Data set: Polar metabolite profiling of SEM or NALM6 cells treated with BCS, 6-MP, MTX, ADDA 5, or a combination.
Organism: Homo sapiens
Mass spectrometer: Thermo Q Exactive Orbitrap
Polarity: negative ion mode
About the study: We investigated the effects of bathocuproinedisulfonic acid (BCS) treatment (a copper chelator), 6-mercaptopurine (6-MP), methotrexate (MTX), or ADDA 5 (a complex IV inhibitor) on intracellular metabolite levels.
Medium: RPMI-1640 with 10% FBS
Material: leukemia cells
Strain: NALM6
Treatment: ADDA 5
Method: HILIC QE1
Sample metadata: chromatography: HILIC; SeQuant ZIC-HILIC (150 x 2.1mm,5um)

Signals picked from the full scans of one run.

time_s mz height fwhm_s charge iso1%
371 317.052 8.4e5 7 - -
371 407.065 8.3e5 8 - -
371 507.018 8.3e5 8 1 30
371 263.041 7.3e5 7 - -
371 227.068 6.9e5 7 - -
371 360.026 6.9e5 6 - -
371 270.043 6.6e5 5 - -
371 360.996 5.9e5 5 - -
371 408.047 5.9e5 6 - -
371 294.994 5.8e5 5 - -
371 245.999 5.7e5 5 - -
371 317.024 5.7e5 4 - -
371 395.001 5.6e5 6 - -
371 235.046 5.6e5 9 - -
371 289.057 5.6e5 8 - -
371 386.974 5.6e5 9 - -
371 339.003 5.3e5 5 - -
371 387.821 5.2e5 5 - -
371 318.738 5.2e5 5 - -
371 175.013 5.1e5 11 - -
371 139.004 4.6e5 10 - -
371 302.052 4.2e5 9 - -
371 353.993 4.2e5 6 - -
371 319.068 4.1e5 8 - -
371 453.089 4.0e5 5 - -
371 347.043 4.0e5 10 - -
376 113.996 7.5e5 14 - -
378 89.025 4.4e6 8 - -
378 123.999 3.6e6 13 - -
378 366.987 3.4e6 4 - -
378 230.011 2.6e6 4 1 28
378 228.013 2.5e6 5 - -
378 321.002 2.3e6 4 - -
378 188.025 2.1e6 8 - -
378 241.021 1.1e6 4 - -
378 150.002 8.2e5 6 - -
378 245.031 7.5e5 5 - -
378 227.068 7.4e5 5 - -
378 244.008 6.1e5 5 - -
379 275.022 3.5e6 5 - -
379 518.964 3.3e6 5 1 22
379 333.019 3.3e6 5 - -
379 249.062 3.0e6 5 - -
379 335.063 2.8e6 5 - -
379 298.003 2.4e6 5 1 15
379 289.030 2.0e6 5 - -
379 361.023 1.7e6 5 - -
379 304.068 1.5e6 5 - -
379 303.036 1.3e6 10 - -
379 231.051 1.2e6 9 - -
379 247.046 8.1e5 10 - -
379 353.009 7.6e5 5 1 8
379 228.997 5.2e6 8 1 10
379 138.020 5.2e6 66 - -
379 323.063 4.9e6 4 - -
379 190.094 4.9e6 11 - -
379 206.031 4.8e6 13 - -
379 138.986 3.9e6 11 - -
379 322.003 3.9e6 5 - -
379 192.052 2.8e6 10 - -
379 180.067 2.8e6 11 - -
379 141.019 2.7e6 11 - -
379 162.041 2.6e6 11 - -
379 259.046 2.5e6 8 1 9
379 275.041 2.3e6 5 - -
379 293.052 2.0e6 4 1 9
379 350.976 2.0e6 5 - -
379 242.029 1.9e6 4 - -
379 88.988 1.9e6 55 - -
379 167.005 1.7e6 14 - -
379 229.987 1.6e6 8 - -
379 110.991 1.6e6 13 - -
379 243.051 1.5e6 8 - -
379 118.015 1.4e6 14 - -
379 113.025 1.4e6 11 - -
379 275.980 1.4e6 4 - -
379 489.008 1.2e6 5 1 33
379 307.068 1.1e6 5 - -
379 397.042 1.0e6 4 1 9
379 404.045 1.0e6 3 - -
379 189.052 9.8e5 11 - -
379 265.057 9.7e5 5 - -
379 253.003 9.4e5 3 - -
379 100.041 9.4e5 16 - -
379 407.065 8.9e5 5 - -
379 105.023 8.3e5 11 - -
379 307.970 8.3e5 5 - -
379 273.062 7.9e5 5 - -
379 169.014 7.5e5 10 - -
379 219.051 7.4e5 10 - -
379 317.052 7.1e5 5 - -
379 132.030 6.8e5 11 - -
379 291.975 6.3e5 5 - -
379 283.265 6.2e5 16 - -
379 243.032 6.1e5 4 - -
379 263.041 6.0e5 5 - -
379 360.027 6.0e5 5 - -
379 256.047 5.9e5 5 - -
379 125.025 5.8e5 11 - -
379 273.977 5.7e5 8 - -
379 263.022 5.7e5 4 - -
379 114.020 5.4e5 29 - -
379 202.036 5.4e5 14 - -
379 422.005 5.3e5 3 - -
379 172.958 4.8e5 16 - -
379 137.025 4.6e5 31 - -
379 277.995 4.6e5 4 - -
379 214.036 4.4e5 13 - -
379 449.075 4.4e5 5 - -
379 234.034 4.3e5 4 - -
379 289.057 4.3e5 5 - -
379 290.967 4.1e5 4 - -
379 316.068 4.1e5 4 - -
379 244.047 4.1e5 4 - -
381 98.025 8.5e5 22 - -
382 335.017 7.5e6 5 1 15
382 218.036 6.7e6 8 - -
382 233.031 5.4e6 11 - -
382 409.044 4.7e6 6 1 13
382 406.044 4.3e6 6 1 15
382 586.993 4.2e6 5 1 21
382 461.076 3.2e6 5 1 14
382 278.013 3.1e6 10 - -
382 320.044 2.9e6 5 1 26
382 382.966 2.8e6 5 - -
382 257.031 2.5e6 6 1 9
382 319.988 2.5e6 4 1 23
382 382.064 2.2e6 6 - -
382 549.988 2.0e6 5 1 26
382 406.993 1.5e6 5 1 15
382 201.041 1.5e6 11 - -
382 255.233 1.4e6 15 - -
382 153.020 1.4e6 11 - -
382 270.008 1.4e6 6 1 17
382 381.080 1.3e6 9 1 15
382 126.905 1.2e6 8 - -
382 193.024 1.1e6 10 - -
382 389.054 1.1e6 6 - -
382 493.065 1.0e6 4 - -
382 401.058 8.8e5 4 - -
382 294.994 8.6e5 5 - -
382 260.994 8.6e5 6 - -
382 425.004 8.4e5 5 - -
382 514.031 8.3e5 4 - -
382 419.066 8.2e5 5 - -
382 487.095 8.2e5 4 - -
382 229.036 8.0e5 6 - -
382 431.078 7.8e5 5 1 24
382 380.987 7.5e5 5 - -
382 324.066 7.2e5 4 - -
382 505.065 7.1e5 5 - -
382 460.079 6.8e5 5 - -
382 433.044 6.7e5 5 - -
382 242.177 6.2e5 8 - -
382 350.073 6.1e5 11 - -
382 131.035 6.0e5 13 - -
382 334.023 6.0e5 3 - -
382 322.981 5.9e5 11 - -
382 144.030 5.9e5 27 - -
382 277.006 5.9e5 4 - -
382 321.028 5.8e5 5 - -
382 415.008 5.7e5 11 - -
382 398.058 5.6e5 6 - -
382 374.079 5.5e5 5 - -
382 163.077 5.4e5 11 - -
382 287.059 5.3e5 3 - -
382 189.005 5.3e5 10 - -
382 157.014 5.3e5 16 - -
382 349.023 5.3e5 4 - -
382 474.088 5.3e5 8 1 41
382 317.024 5.1e5 4 - -
382 276.041 5.0e5 6 - -
382 387.822 4.9e5 5 - -
382 286.057 4.9e5 6 - -
382 116.983 4.8e5 10 - -
382 217.016 4.8e5 11 - -
382 425.058 4.6e5 11 - -
382 410.961 4.4e5 5 - -
382 293.033 4.2e5 5 - -
382 345.028 4.1e5 5 - -
382 469.085 4.1e5 10 - -
382 437.075 4.0e5 5 - -
382 351.980 4.0e5 4 - -
382 321.063 4.0e5 5 - -
384 259.985 3.8e6 8 1 6
384 403.061 3.3e6 11 - -
384 363.038 3.2e6 5 1 13
384 405.048 1.3e6 5 - -
384 229.977 1.2e6 6 - -
384 357.095 9.7e5 10 - -
384 523.076 5.9e5 8 - -
384 94.981 4.1e6 13 - -
384 390.050 3.4e6 6 - -
384 106.996 3.1e6 10 - -
384 181.992 2.8e6 11 - -
384 245.972 2.6e6 5 - -
384 277.038 2.6e6 5 1 9
384 138.002 2.5e6 11 - -
384 323.043 2.5e6 6 1 12
384 375.075 2.4e6 5 1 15
384 209.031 1.9e6 14 - -
384 276.988 1.5e6 6 - -
384 155.993 1.4e6 11 - -
384 233.048 1.4e6 4 - -
384 86.025 1.3e6 14 - -
384 215.020 1.2e6 11 - -
384 151.997 1.2e6 8 - -
384 373.023 1.2e6 5 - -
384 319.048 1.0e6 6 - -
384 304.048 1.0e6 6 - -
384 790.939 8.8e5 8 - -
384 123.015 7.2e5 13 - -
384 351.012 6.9e5 6 - -
384 293.176 6.4e5 16 - -
384 262.057 6.1e5 10 - -
384 183.030 5.9e5 11 - -
384 131.016 5.2e5 11 - -
384 203.037 5.2e5 8 - -
384 261.043 5.1e5 5 - -
384 423.060 4.9e5 8 - -
384 332.063 4.0e5 4 - -
389 88.004 5.2e6 10 - -
389 106.041 1.1e6 5 - -
389 404.065 5.2e5 12 - -
389 408.060 5.1e5 17 - -
389 320.063 4.3e5 14 - -
390 421.044 2.8e6 5 1 8
390 249.043 2.8e6 4 1 7
390 420.048 6.0e5 9 - -
390 222.062 5.8e5 8 - -
390 248.046 5.3e5 4 - -
397 364.991 5.2e6 5 - -
397 391.033 5.1e6 4 - -
397 393.049 3.3e6 5 1 14
397 346.079 2.4e6 5 - -
397 233.031 2.3e6 5 - -
397 276.988 1.8e6 5 - -
397 426.938 1.8e6 5 - -
397 249.062 1.6e6 8 1 17
397 362.054 1.4e6 5 - -
397 377.054 1.3e6 5 - -
397 246.062 1.2e6 5 - -
397 325.998 1.1e6 7 - -
397 275.014 1.1e6 7 - -
397 350.054 1.1e6 11 - -
397 392.053 9.2e5 5 - -
397 251.998 8.3e5 5 - -
397 263.041 8.3e5 5 - -
397 334.059 8.0e5 5 - -
397 375.038 7.8e5 5 - -
397 433.080 7.8e5 5 - -
397 379.069 7.5e5 5 - -
397 349.014 7.4e5 5 - -
397 377.073 7.2e5 12 - -
397 224.003 6.4e5 5 - -
397 349.058 6.2e5 5 - -
397 89.007 6.0e5 13 - -
397 351.074 5.3e5 5 - -
397 328.068 5.2e5 13 - -
397 578.931 5.2e5 4 - -
397 413.058 5.1e5 12 - -
397 393.079 4.9e5 5 - -
397 376.033 4.6e5 5 - -
397 364.070 4.3e5 5 - -
397 486.111 4.3e5 5 - -
397 295.886 4.2e5 6 - -
397 394.069 4.1e5 5 - -
398 378.049 2.4e6 5 1 9
398 365.054 6.9e6 5 1 13
398 154.015 6.0e6 37 1 7
398 381.049 5.3e6 5 1 11
398 362.042 4.9e6 5 - -
398 277.038 4.3e6 5 1 10
398 111.009 3.9e6 24 - -
398 127.004 3.7e6 24 - -
398 177.041 3.4e6 14 - -
398 162.041 2.5e6 16 - -
398 245.972 2.1e6 4 - -
398 152.989 2.1e6 22 - -
398 85.030 2.1e6 16 - -
398 109.041 2.0e6 18 - -
398 364.057 1.8e6 5 - -
398 131.018 1.8e6 11 - -
398 333.028 1.5e6 5 - -
398 367.069 1.4e6 4 - -
398 380.065 1.4e6 5 - -
398 383.065 1.4e6 5 1 16
398 276.041 1.3e6 5 - -
398 112.988 1.3e6 19 - -
398 126.020 1.2e6 22 - -
398 123.015 1.1e6 16 - -
398 136.040 1.1e6 24 - -
398 122.025 1.0e6 24 - -
398 294.084 1.0e6 5 - -
398 293.176 9.7e5 5 - -
398 168.012 9.4e5 18 - -
398 166.014 9.4e5 16 - -
398 221.031 8.3e5 5 - -
398 379.033 8.2e5 5 - -
398 347.043 8.0e5 5 - -
398 351.038 7.8e5 5 - -
398 373.071 6.5e5 4 - -
398 76.970 6.5e5 14 - -
398 214.036 6.0e5 14 - -
398 321.064 5.8e5 4 - -
398 352.058 5.6e5 5 - -
398 375.086 5.6e5 4 - -
398 234.062 5.5e5 5 - -
398 321.028 5.2e5 5 - -
398 477.070 5.1e5 6 - -
398 261.967 5.0e5 5 - -
398 125.025 4.9e5 14 - -
398 81.046 4.8e5 10 - -
398 345.075 4.7e5 5 - -
398 361.058 4.6e5 6 - -
398 495.081 4.6e5 5 - -
398 120.999 4.3e5 10 - -
398 87.020 4.1e5 8 - -
398 427.055 4.1e5 3 - -
402 212.075 6.2e5 21 - -
402 151.997 5.1e5 5 - -
403 376.050 9.9e5 5 - -
403 327.057 4.9e6 3 - -
403 263.058 3.9e6 6 1 10
403 355.052 3.2e6 3 - -
403 291.053 3.1e6 4 - -
403 338.078 2.3e6 4 - -
403 195.051 2.1e6 14 - -
403 293.069 1.8e6 3 - -
403 350.975 1.7e6 4 - -
403 353.054 1.6e6 5 1 16
403 329.073 1.6e6 3 - -
403 135.024 1.6e6 6 - -
403 110.025 1.6e6 24 - -
403 153.031 1.4e6 29 - -
403 371.029 1.2e6 3 - -
403 403.556 9.2e5 5 2 37
403 446.991 8.6e5 4 1 21
403 183.013 7.6e5 22 - -
403 290.057 7.5e5 3 - -
403 307.067 7.5e5 3 - -
403 328.014 7.1e5 4 - -
403 380.987 7.1e5 3 - -
403 311.068 7.0e5 6 - -
403 157.062 7.0e5 14 - -
403 193.035 6.6e5 13 - -
403 348.055 6.4e5 3 - -
403 303.975 6.1e5 4 - -
403 808.120 6.1e5 10 - -
403 258.023 6.1e5 5 - -
403 323.043 5.6e5 3 - -
403 377.993 5.4e5 4 1 36
403 322.994 5.3e5 6 - -
403 305.024 5.1e5 5 - -
403 234.062 5.1e5 4 - -
403 165.021 5.0e5 10 - -
403 257.042 4.6e5 5 - -
403 353.993 4.4e5 4 - -
403 203.037 4.4e5 6 - -
403 273.062 4.2e5 4 - -
403 118.999 4.0e5 16 - -
403 112.004 4.0e5 16 - -
403 228.052 4.0e5 5 - -
403 317.995 4.0e5 4 - -
407 245.044 4.4e6 7 1 6
407 316.991 2.7e6 11 - -
407 309.054 2.2e6 3 - -
407 365.084 1.7e6 3 - -
407 83.014 1.1e6 16 - -
407 103.000 1.1e6 6 - -
407 362.994 1.1e6 3 - -
407 373.948 9.4e5 3 - -
407 283.265 8.7e5 3 - -
407 307.030 8.4e5 3 - -
407 163.016 8.2e5 11 - -
407 291.073 7.3e5 7 - -
407 290.057 7.1e5 3 - -
407 318.083 7.1e5 3 - -
407 380.053 7.0e5 3 - -
407 273.977 6.4e5 3 - -
407 352.058 6.2e5 3 - -
407 228.013 6.1e5 8 - -
407 184.979 6.1e5 18 - -
407 322.048 5.6e5 3 - -
407 323.043 5.0e5 3 - -
407 357.068 4.3e5 6 - -
407 251.998 4.2e5 6 - -
407 370.017 4.2e5 3 - -
407 197.003 4.1e5 8 - -
407 121.030 4.1e5 13 - -
407 397.008 4.0e5 7 - -
408 135.024 3.3e6 10 - -
408 82.030 7.3e5 31 - -
408 134.988 6.1e5 10 - -
410 101.024 6.8e6 22 - -
410 89.025 4.4e6 19 - -
410 154.999 4.3e6 14 - -
410 145.014 4.3e6 18 - -
410 142.999 3.3e6 22 - -
410 117.019 3.1e6 22 - -
